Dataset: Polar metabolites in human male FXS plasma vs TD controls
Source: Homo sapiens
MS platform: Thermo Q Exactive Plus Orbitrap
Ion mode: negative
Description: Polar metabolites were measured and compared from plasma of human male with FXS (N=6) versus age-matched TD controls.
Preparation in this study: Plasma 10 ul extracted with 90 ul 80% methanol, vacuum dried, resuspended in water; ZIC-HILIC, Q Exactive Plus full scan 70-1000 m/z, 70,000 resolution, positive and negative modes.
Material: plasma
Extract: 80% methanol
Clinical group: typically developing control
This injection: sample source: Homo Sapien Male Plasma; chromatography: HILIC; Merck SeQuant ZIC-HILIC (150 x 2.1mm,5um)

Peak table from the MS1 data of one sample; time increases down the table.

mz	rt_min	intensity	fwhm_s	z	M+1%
117.045	6.68	8.6e4	10	-	-
289.021	6.68	7.4e4	11	-	-
240.100	6.68	6.6e4	4	-	-
309.007	6.71	2.5e5	19	-	-
154.061	6.71	1.7e5	56	-	-
150.055	6.71	9.0e4	26	-	-
317.112	6.71	8.8e4	17	-	-
178.072	6.71	8.7e4	34	-	-
170.081	6.71	7.8e4	31	-	-
145.061	6.71	7.4e4	16	-	-
127.075	6.71	6.4e4	10	-	-
119.072	6.73	2.4e5	14	-	-
266.089	6.73	8.0e4	34	-	-
220.101	6.73	7.2e4	16	-	-
391.155	6.75	2.2e5	17	-	-
311.004	6.75	1.7e5	17	-	-
360.052	6.75	1.6e5	13	-	-
186.086	6.78	7.0e5	13	-	-
202.048	6.78	3.9e5	17	-	-
413.999	6.78	2.3e5	11	1	20
187.108	6.78	2.2e5	13	-	-
114.018	6.78	2.0e5	9	-	-
342.043	6.78	1.8e5	12	-	-
123.901	6.78	9.6e4	78	-	-
242.041	6.78	8.4e4	17	-	-
283.030	6.78	7.1e4	13	-	-
134.017	6.78	7.0e4	11	-	-
323.099	6.78	6.7e4	58	-	-
383.123	6.78	6.8e5	11	1	20
389.143	6.78	6.8e4	13	-	-
177.040	6.80	5.1e5	20	-	-
150.022	6.80	3.2e5	19	-	-
163.039	6.80	2.1e5	14	-	-
119.049	6.80	1.2e5	11	-	-
323.988	6.80	1.0e5	17	-	-
126.055	6.80	8.0e4	48	-	-
432.009	6.80	2.6e5	13	-	-
324.073	6.80	1.7e5	13	-	-
405.105	6.80	1.1e5	11	-	-
139.006	6.82	2.7e5	27	-	-
